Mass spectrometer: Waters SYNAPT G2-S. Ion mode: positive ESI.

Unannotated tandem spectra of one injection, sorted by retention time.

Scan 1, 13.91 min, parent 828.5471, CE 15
146.9819:7
184.0735:14
513.2358:3
623.5005:10
624.5039:5
645.4825:100
646.4860:47
647.4894:10
769.4730:53
770.4767:26
771.4802:6
828.5472:99

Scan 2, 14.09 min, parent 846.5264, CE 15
184.0725:24
385.2732:8
662.4550:8
663.4565:7
785.4436:11
786.4504:79
787.4521:64
788.4406:9
788.4592:15
789.4604:6
789.4758:8
789.4921:6
844.5083:8
846.5267:100

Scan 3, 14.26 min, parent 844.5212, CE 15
162.9560:2
184.0731:2
623.4991:3
661.4608:12
662.4633:5
663.4587:2
663.4916:2
784.4338:3
785.4470:76
786.4507:37
787.4529:14
788.4537:3
844.5204:100

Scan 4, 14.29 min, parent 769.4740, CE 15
125.0004:4
146.9819:8
184.0732:34
441.2352:2
623.4996:7
623.5128:2
624.5049:5
644.4727:3
645.4814:100
646.4857:44
647.4897:10
727.4601:4
769.4749:61

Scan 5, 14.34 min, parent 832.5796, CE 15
125.0000:6
146.9815:3
184.0728:100
185.0763:5
341.3038:2
627.5297:2
649.5129:27
650.5154:12
651.5212:3
773.5037:13
774.5076:7
832.5778:57

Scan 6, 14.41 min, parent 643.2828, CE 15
176.9924:6
203.0522:5
265.0071:16
283.0180:59
284.0229:4
286.9893:8
361.2741:4
401.2645:10
463.2198:55
464.2220:14
465.2322:23
466.2414:5
481.2316:12
643.2818:100

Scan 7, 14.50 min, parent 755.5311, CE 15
125.0000:7
184.0734:100
185.0764:4
755.5358:3

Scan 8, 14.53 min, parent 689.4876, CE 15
102.0668:6
124.9979:7
133.0858:27
146.0964:5
177.1152:6
184.0730:100
185.0775:7
286.9883:7
509.1989:8
510.2055:5
648.3923:6
680.9859:7
681.4792:6
689.4910:22

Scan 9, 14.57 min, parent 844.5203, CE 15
184.0734:17
185.0763:2
661.4623:10
662.4565:4
662.4780:2
663.4573:2
663.4993:2
784.4366:13
785.4478:64
786.4510:38
787.4399:5
787.4560:8
788.4503:2
844.5210:100

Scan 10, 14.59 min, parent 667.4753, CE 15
184.0736:25
283.0211:20
283.2625:30
286.9850:22
288.9983:18
425.3267:24
485.1976:17
485.2069:17
486.2030:100
487.2009:24
487.2177:59
487.2278:39
488.2270:26
667.4695:20

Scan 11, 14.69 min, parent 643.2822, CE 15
176.9933:5
203.0530:5
265.0075:11
283.0176:36
284.0232:3
286.9894:5
401.2567:3
401.2654:10
463.2206:50
464.2247:10
465.2318:12
481.2290:10
625.2756:4
643.2820:100

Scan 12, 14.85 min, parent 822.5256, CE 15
124.9999:5
184.0733:84
185.0764:8
638.4519:7
639.4587:8
643.4621:5
761.4470:19
762.4500:85
763.4320:11
763.4520:51
764.4522:19
820.5212:12
820.5342:5
822.5258:100

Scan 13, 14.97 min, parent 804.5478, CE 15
125.0005:6
146.9823:7
184.0735:100
185.0765:4
313.2729:5
489.2352:3
599.5008:5
621.4824:74
622.4855:33
623.4883:6
745.4741:35
746.4771:18
747.4798:4
804.5475:89

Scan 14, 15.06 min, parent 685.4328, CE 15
685.4322:100

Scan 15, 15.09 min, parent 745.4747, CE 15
124.9995:8
146.9825:16
184.0733:76
313.2774:8
599.4943:6
599.5059:8
603.5245:6
603.5394:6
604.5349:7
621.4832:100
622.4834:40
622.4954:18
623.4913:9
745.4752:70

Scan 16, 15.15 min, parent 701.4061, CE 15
125.0012:1
184.0736:12
439.1994:1
495.2603:2
495.2724:1
551.3289:1
663.4435:1
663.4608:1
701.4067:100

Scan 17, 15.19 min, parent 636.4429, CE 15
117.0914:19
133.0849:100
135.0643:13
177.1105:29
184.0713:18
187.1467:12
222.1364:12
283.2660:13
354.3388:13
399.3549:21
399.3625:29
427.3211:15
541.4119:12
581.2337:29

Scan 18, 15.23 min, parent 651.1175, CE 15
121.1019:100
159.1154:64
177.1629:53
184.0739:51
184.1003:70
266.2584:48
292.3399:53
295.2198:49
351.2607:47
371.1931:47
396.2915:62
478.1759:82
578.3732:71
629.8762:48

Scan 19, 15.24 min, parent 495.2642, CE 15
104.1079:3
152.0614:4
184.0729:16
215.0251:3
251.0439:4
327.0778:100
328.0819:25
329.0872:3
383.1386:45
384.1436:10
439.2017:40
440.2031:11
441.2083:5
495.2634:31

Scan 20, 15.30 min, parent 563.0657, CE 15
104.1064:8
109.1016:4
109.1050:5
133.0871:5
147.1171:4
155.0103:28
164.9943:5
184.0746:8
193.0150:8
225.0120:3
278.8126:3
341.3050:100
342.3065:5
504.2494:5

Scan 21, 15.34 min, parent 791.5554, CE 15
125.0005:8
184.0734:100
185.0765:5

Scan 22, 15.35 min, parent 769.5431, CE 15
125.0003:5
133.0864:3
146.9808:3
184.0732:100
185.0781:4
627.5215:2
645.4792:9
645.4933:5
646.4820:6
647.4857:4
647.4998:7
648.5013:4
711.4375:6
769.5370:3

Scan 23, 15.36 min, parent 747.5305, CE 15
133.0865:61
146.9816:12
177.1128:32
184.0728:100
185.0778:11
221.1383:14
387.2885:15
485.2066:16
622.4835:29
623.4919:11
681.2344:11
739.0198:17
739.5131:16
747.5298:72

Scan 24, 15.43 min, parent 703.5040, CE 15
125.0005:7
184.0730:100
185.0782:4
465.2347:2

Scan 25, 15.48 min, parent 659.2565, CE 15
302.9621:23
303.9675:3
327.0733:2
383.1377:3
439.2030:4
479.1899:3
479.2520:2
481.2063:39
482.2105:4
495.2574:3
495.2697:4
551.3236:3
641.2473:3
659.2565:100

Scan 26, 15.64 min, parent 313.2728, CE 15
114.9023:9
123.1185:9
124.9953:7
125.0961:9
146.0665:11
154.9075:7
155.9082:6
156.9172:8
158.8885:7
158.8937:6
189.0203:6
210.9302:10
211.9440:6
313.2726:100

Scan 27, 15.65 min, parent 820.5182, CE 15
125.0009:6
184.0733:68
185.0765:4
637.4395:4
637.4665:5
637.4821:7
638.4737:5
754.5280:8
759.4286:5
760.4355:24
761.4444:63
762.4527:30
763.4610:21
820.5184:100

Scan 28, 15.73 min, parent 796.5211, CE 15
125.0018:3
184.0743:21
613.4579:7
613.4775:14
614.4902:6
736.4424:4
737.4436:53
737.4569:27
738.4346:5
738.4550:30
739.4526:21
739.4709:10
740.4639:6
796.5211:100

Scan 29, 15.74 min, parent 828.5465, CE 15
146.9824:13
184.0744:23
623.4994:7
645.4828:100
646.4869:48
647.4974:46
648.5060:5
769.4671:28
769.4853:11
770.4761:15
771.4814:17
771.4966:11
772.4922:9
828.5471:88

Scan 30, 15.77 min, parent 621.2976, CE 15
176.9926:17
265.0077:40
269.2260:20
283.0182:100
287.2368:16
339.2887:50
340.2924:13
341.3046:51
342.3083:15
361.2709:22
441.2360:61
443.2503:58
459.2422:12
621.2981:100

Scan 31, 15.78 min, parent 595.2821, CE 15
265.0062:25
283.0179:54
284.0210:6
313.2730:73
314.2769:8
339.2888:11
353.2671:6
357.0542:7
415.2146:30
415.2263:37
416.2231:22
433.2357:6
499.3567:6
595.2819:100

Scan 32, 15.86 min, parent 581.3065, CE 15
107.0872:5
121.1025:6
135.1175:8
155.0107:100
247.2416:9
265.2549:9
266.2583:4
317.0699:4
339.2890:69
340.2833:4
340.2920:9
340.2982:7
341.3032:70
342.3027:6

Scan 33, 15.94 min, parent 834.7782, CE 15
110.0719:90
120.0813:81
129.1033:100
136.0762:94
217.1159:95
694.5474:47
758.7999:38
762.8980:58
785.2927:42
796.1151:39
803.6110:61
813.3555:45
818.4945:49
821.8557:54

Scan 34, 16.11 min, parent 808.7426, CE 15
100.0491:26
110.0729:48
129.1038:31
175.1815:23
396.6948:23
623.4953:45
646.0462:30
712.8693:44
736.5734:75
749.9464:30
752.8864:45
756.6250:100
779.7953:25
783.0489:25

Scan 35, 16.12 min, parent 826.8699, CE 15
120.0817:52
129.1020:100
149.0475:82
682.0616:47
718.0532:51
723.9957:89
724.3049:83
784.1750:52
800.9112:75
801.8992:45
812.3120:60
814.5914:43
816.5388:64
824.8820:45

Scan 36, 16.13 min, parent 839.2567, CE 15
110.0729:53
664.3021:44
705.4823:55
736.7573:45
765.6351:44
774.3737:47
785.1357:59
786.0954:100
786.5006:64
800.0079:61
815.9325:55
816.8760:46
818.6608:66
827.8244:56

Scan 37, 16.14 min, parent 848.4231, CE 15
110.0724:31
751.0134:66
763.6404:32
774.6104:36
806.9622:36
812.7026:56
822.3798:34
825.2908:42
826.6711:33
834.3195:39
836.9979:37
838.9951:100
839.5179:39
840.9857:33

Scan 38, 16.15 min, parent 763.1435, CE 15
110.0729:100
129.1029:49
143.1151:49
147.0747:28
187.1161:32
471.1887:30
645.1856:31
646.3150:34
707.1429:29
717.6719:32
722.8151:41
729.1196:51
736.0931:64
751.3519:50

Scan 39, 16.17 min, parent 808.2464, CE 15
101.9931:63
120.0803:77
130.0495:61
174.9675:64
197.1277:90
316.3336:56
647.7759:55
695.6519:52
698.5091:53
740.5856:63
764.4000:100
765.8837:95
768.9648:61
796.8428:76

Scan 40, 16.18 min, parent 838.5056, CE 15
129.1019:69
227.1423:70
337.9848:65
602.8176:82
615.4719:64
658.2770:100
660.5222:63
750.8952:71
756.0160:69
779.1863:86
797.1243:74
798.2310:71
826.2011:80
832.9058:68

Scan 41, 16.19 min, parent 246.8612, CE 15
127.8621:55
128.8733:42
132.9040:78
133.1626:44
134.8944:42
149.9078:79
150.9171:41
160.9113:100
172.8584:49
172.8629:39
173.2249:53
186.8985:38
188.9024:77
215.0325:81

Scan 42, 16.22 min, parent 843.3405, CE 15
129.1082:100
507.7710:96
557.9509:61
605.6089:62
619.6374:69
675.1105:58
687.7626:70
698.4454:66
760.3572:71
803.6960:92
804.1464:74
811.0644:71
816.6791:91
838.1562:60

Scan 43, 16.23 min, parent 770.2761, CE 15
129.1032:100
139.0530:80
267.1843:55
368.2701:54
564.7532:61
569.2776:73
596.3341:83
634.3453:68
663.6508:58
678.9982:63
712.8552:52
735.0867:55
753.5991:60
763.8939:54

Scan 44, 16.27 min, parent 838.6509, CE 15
131.0679:63
535.3159:64
572.9811:68
574.2495:72
589.3395:64
771.9069:75
785.9929:80
795.6331:84
803.9672:84
817.6981:74
820.3965:73
824.9277:68
829.1523:100
832.1317:83

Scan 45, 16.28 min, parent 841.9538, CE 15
219.2162:53
240.1293:46
396.1592:57
443.2628:41
512.2064:43
599.5593:43
673.1401:50
721.0912:67
732.3337:60
736.8117:98
738.3449:49
770.3724:50
776.9901:100
835.5374:44

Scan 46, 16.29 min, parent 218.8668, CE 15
100.9210:62
134.9368:73
148.9073:77
152.9043:77
180.0103:61
200.1108:100
201.0468:73

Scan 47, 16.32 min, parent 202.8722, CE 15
108.0692:100
142.9666:57
144.8653:68

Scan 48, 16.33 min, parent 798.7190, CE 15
120.0829:48
126.0203:52
162.0682:51
244.1012:48
336.0655:48
535.5838:100
598.5994:86
656.6899:71
712.3836:54
713.3341:56
722.7618:53
734.4523:51
776.8944:48
795.6468:48

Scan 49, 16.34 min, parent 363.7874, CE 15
128.8698:17
129.8806:15
172.8619:100
173.8659:22
173.8730:19
200.8130:15
218.8672:14
228.8003:24
229.8088:37
244.7929:17
245.8011:22
271.8760:16
273.7987:21
318.7921:21

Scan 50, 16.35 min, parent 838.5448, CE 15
129.1017:100
202.0038:79
396.2261:93
462.1371:77
526.7864:72
543.9009:89
569.9556:69
637.9212:75
667.8079:84
672.5912:69
684.2869:74
750.1183:71
801.3815:100
832.3976:85

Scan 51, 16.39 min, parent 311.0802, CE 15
136.0605:100
161.1113:93
170.9152:65
209.8745:60
210.8725:62
222.7859:59
224.8389:52
229.8323:66
241.2603:47
250.9007:59
259.7617:66
270.8115:57
290.9318:62
295.1911:50

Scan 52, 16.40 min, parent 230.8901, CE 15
112.8996:39
131.8960:18
132.9032:100
141.8633:20
148.9105:40
149.9595:17
150.9135:76
152.9047:21
164.8551:95
168.9266:24
172.8565:13
173.9285:23
203.8296:31
219.0686:14

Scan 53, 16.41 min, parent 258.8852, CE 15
111.8663:20
116.9230:10
127.8633:24
127.8771:15
128.8719:100
129.8827:7
144.8672:40
145.8647:8
162.2056:34
162.8762:13
172.8631:70
184.8464:10
189.0500:8
235.8750:10

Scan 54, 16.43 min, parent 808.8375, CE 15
139.1705:100
367.1484:20
436.7167:42
524.6034:34
531.6966:19
533.6492:21
567.4229:24
623.5723:22
637.8705:22
696.1818:32
697.5675:33
698.2698:20
726.5550:21
739.1810:27

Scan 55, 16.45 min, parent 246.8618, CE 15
100.9321:64
112.8769:36
114.8807:36
126.0090:60
132.9049:54
144.9173:39
145.9400:44
149.9113:39
150.9084:36
158.8939:44
172.8581:56
190.9128:100
205.8800:52
214.9808:49

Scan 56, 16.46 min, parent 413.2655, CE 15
137.0765:31
188.8247:30
234.8642:31
243.7651:44
265.8040:100
289.7656:33
289.7729:47
304.7573:70
309.7947:31
326.9765:32
327.8034:46
349.7523:54
355.8043:77
373.1156:41

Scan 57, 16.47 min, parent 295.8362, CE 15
127.8637:91
128.8713:49
129.8799:46
140.9129:78
145.8767:45
152.0382:73
171.8610:100
173.8701:92
204.8288:37
204.8389:51
209.8892:43
236.8235:49
282.3169:38
286.7850:41

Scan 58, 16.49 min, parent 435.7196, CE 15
172.8622:100
200.8043:44
229.8044:86
244.7728:44
245.7819:74
246.8094:53
275.8006:49
288.7607:61
306.7745:57
309.2587:43
319.8006:41
332.7737:57
378.7579:40
394.7322:41

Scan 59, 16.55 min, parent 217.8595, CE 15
107.8579:68
125.2545:100
133.7518:65

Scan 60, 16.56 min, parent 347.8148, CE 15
112.8977:21
136.0628:100
156.8899:31
157.8969:13
204.8333:85
213.8304:15
222.8550:13
234.8605:13
249.8293:20
258.8285:22
262.8452:16
266.8303:15
266.8362:16
274.8060:14

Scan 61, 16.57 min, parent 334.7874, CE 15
132.9027:23
171.8561:18
187.8319:66
188.8301:27
188.8366:34
189.8462:33
202.8373:19
204.8344:100
205.8403:33
232.8236:17
233.8358:52
234.8449:28
250.8339:27
278.8354:28

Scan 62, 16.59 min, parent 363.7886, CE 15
128.8731:73
138.9165:38
172.8635:100
172.8866:66
173.8725:84
178.0801:32
202.8194:35
218.8662:38
229.8046:34
229.8115:53
261.7792:35
273.7945:76
323.1159:34
343.7515:73

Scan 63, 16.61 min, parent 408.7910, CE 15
180.0574:33
204.8329:100
259.7684:46
260.7689:70
264.7997:29
264.8046:42
274.8042:33
276.7794:32
278.8257:32
304.7547:45
304.7804:30
325.8187:39
347.2990:40
351.7600:42

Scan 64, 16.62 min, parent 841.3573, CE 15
336.1840:52
531.8873:57
550.8719:50
551.7365:52
552.6520:52
595.4626:50
608.5927:52
686.9373:64
733.8840:61
749.1733:50
791.9473:54
793.8997:52
798.6025:100
812.1234:59

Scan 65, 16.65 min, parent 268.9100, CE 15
156.9768:46
161.9155:31
172.9139:100
192.8583:31
192.8711:35
206.8971:42
227.8842:81
231.9974:40
236.8596:33
246.8056:35
251.8655:48
254.1041:38

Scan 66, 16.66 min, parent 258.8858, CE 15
129.8682:46
129.8845:42
132.8982:25
133.9071:29
145.8765:25
148.0654:25
162.8775:27
172.8638:100
172.8692:24
199.8312:26
200.1073:43
212.7626:55
216.9432:29
252.1411:42

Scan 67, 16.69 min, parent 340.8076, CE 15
112.9008:57
118.9210:69
128.8942:72
161.0473:67
190.8431:79
192.8383:59
206.8272:83
210.8446:100
212.8391:64
226.8633:59
233.8340:90
241.8513:91
262.7643:64
322.7733:67

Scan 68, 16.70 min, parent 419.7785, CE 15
105.0414:68
134.9398:68
185.8159:74
228.7995:100
237.8117:74
247.8066:57
286.2751:64
291.8102:87
311.2777:70
317.7851:81
328.2401:70
369.8040:72
405.8153:60
407.7135:60

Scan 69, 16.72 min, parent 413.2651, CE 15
205.0099:22
205.8445:33
248.8230:21
260.7639:29
263.9787:82
265.8091:100
288.7844:21
304.7596:32
306.7516:26
355.7969:54
355.8063:48
357.8068:31
395.7576:42
413.2610:26

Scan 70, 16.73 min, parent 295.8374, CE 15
114.8753:52
129.8775:43
171.8573:49
173.8936:43
173.9572:36
176.0534:48
202.8266:36
214.8654:100
220.8292:57
232.8952:38
236.8925:62
261.8553:98
284.7948:46
285.2824:41

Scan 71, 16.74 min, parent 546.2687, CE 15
140.0156:57
225.1036:64
240.8725:59
286.7860:67
313.1116:55
329.8133:88
343.8789:90
350.3195:67
378.7074:60
393.8204:78
442.6992:100
458.7376:57
487.6963:71
520.6519:57

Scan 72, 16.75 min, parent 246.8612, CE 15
132.9063:79
162.9095:61
164.9081:61
188.9390:94
204.8683:67
223.7995:91
236.9254:100

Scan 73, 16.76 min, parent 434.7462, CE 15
107.9849:55
136.0605:100
188.8380:67
220.9337:67
256.8476:75
262.7921:63
267.8429:59
274.8788:53
286.7368:59
290.8018:75
331.7969:53
346.7972:59
360.8396:65
405.4075:78

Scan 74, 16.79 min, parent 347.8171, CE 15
112.9011:7
134.9144:8
136.0593:7
136.0642:35
156.8889:35
204.8332:100
206.8415:7
212.8167:7
213.8303:13
214.8239:7
219.8273:8
221.8456:8
222.8420:9
257.8253:9

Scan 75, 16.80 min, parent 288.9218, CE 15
128.8707:65
130.8687:35
130.8753:29
157.8762:27
162.9764:19
164.8790:32
165.8436:35
170.8651:48
172.8608:100
198.8776:45
211.7919:36
230.8817:33
251.0463:36
255.2097:31

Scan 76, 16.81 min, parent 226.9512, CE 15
117.5242:100
172.9209:40

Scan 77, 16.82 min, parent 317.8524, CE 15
104.1035:44
117.9868:49
172.0513:60
172.8607:44
173.0792:56
174.8982:76
190.8727:42
201.8631:56
214.8247:47
217.8197:73
223.0040:100
244.8155:80
262.8184:69
264.8016:47

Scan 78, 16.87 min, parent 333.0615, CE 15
148.0599:40
189.8472:81
202.8383:49
204.8330:90
212.8688:41
222.8457:41
229.8115:41
233.8344:100
249.8352:53
250.8363:74
251.8318:64
273.8499:63
275.7962:42
317.8596:60

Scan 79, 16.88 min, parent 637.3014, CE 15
135.0523:53
368.7487:100
371.8169:64
379.6571:75
381.7822:49
383.7397:60
413.7441:75
433.2415:73
455.7503:56
479.1469:82
501.6790:80
519.6923:58
546.7486:51
604.5872:55

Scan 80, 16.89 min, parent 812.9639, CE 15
154.1229:47
355.2089:92
400.6821:55
448.1927:64
499.1870:53
599.9452:100
612.2504:47
652.1513:49
655.7082:62
670.0634:77
683.9636:87
696.5186:83
747.0964:64
798.5897:53

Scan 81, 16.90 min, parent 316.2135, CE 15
111.9590:45
113.9193:100
128.8938:57
132.9633:41
143.8805:47
163.0206:53
175.8533:59
187.8763:67
189.8286:73
213.8430:63
237.9363:57
243.8657:65
253.8253:63
259.8389:71

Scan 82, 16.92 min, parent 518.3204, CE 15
104.1070:43
146.9812:31
151.0184:32
184.0722:100
202.9854:42
245.8013:52
251.8203:33
288.7869:31
322.7968:32
324.2326:33
329.7685:33
349.7428:39
459.2546:55
513.2534:52

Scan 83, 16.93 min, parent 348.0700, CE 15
128.8943:16
132.9037:13
136.0603:16
156.8889:13
185.8393:12
200.8372:9
204.8331:100
222.8436:35
248.8311:24
249.8322:9
258.8288:7
266.8313:33
268.3221:8
284.8451:11

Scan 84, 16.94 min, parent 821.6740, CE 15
379.9108:72
508.2352:48
526.6638:48
528.6873:48
601.9089:56
648.9474:59
655.5566:48
669.4661:50
682.6495:52
715.6141:41
723.3594:100
734.5172:45
768.5708:60
805.4042:48

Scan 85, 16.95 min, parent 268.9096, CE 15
142.8705:28
145.8995:21
156.8864:44
171.8591:32
178.9300:61
181.9115:21
185.8870:100
189.8667:20
210.8819:23
211.8835:31
231.1535:20
233.8643:32
234.9370:23

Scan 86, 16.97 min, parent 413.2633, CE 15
150.9647:21
204.8328:40
260.7679:19
261.7714:29
265.8078:100
267.8442:18
276.7603:21
281.7970:16
283.8154:30
304.2715:31
309.7977:20
351.1740:37
355.8074:27
411.1348:19

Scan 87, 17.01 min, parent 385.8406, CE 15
153.9921:70
157.8748:66
173.8001:49
252.8139:52
256.8477:100
265.8062:51
279.8421:63
291.8592:61
301.8446:54
302.8544:62
327.8094:79
329.7910:75
370.9701:64
373.7355:63

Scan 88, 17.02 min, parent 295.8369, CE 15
127.8862:20
127.9198:25
152.0139:22
153.8869:31
171.8577:100
189.8725:78
190.8697:31
191.8579:22
217.8628:25
236.8557:20
239.8923:27
255.8762:29
255.8842:20
267.0363:20

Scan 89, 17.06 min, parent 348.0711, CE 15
136.0603:8
137.0659:5
156.8896:12
197.1784:4
202.8374:5
204.8338:100
205.8365:5
222.1111:9
222.8395:5
222.8489:7
224.8357:4
248.8306:6
250.8363:5
254.8463:10

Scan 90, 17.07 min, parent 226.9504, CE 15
150.9057:100
156.8877:36
169.8683:36

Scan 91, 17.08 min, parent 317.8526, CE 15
128.8738:76
136.0615:83
172.8722:57
173.8549:41
178.0661:83
184.9065:100
191.8229:70
193.8353:41
206.8743:52
234.8647:54
237.8340:67
259.9131:54
271.8580:81
274.8033:52
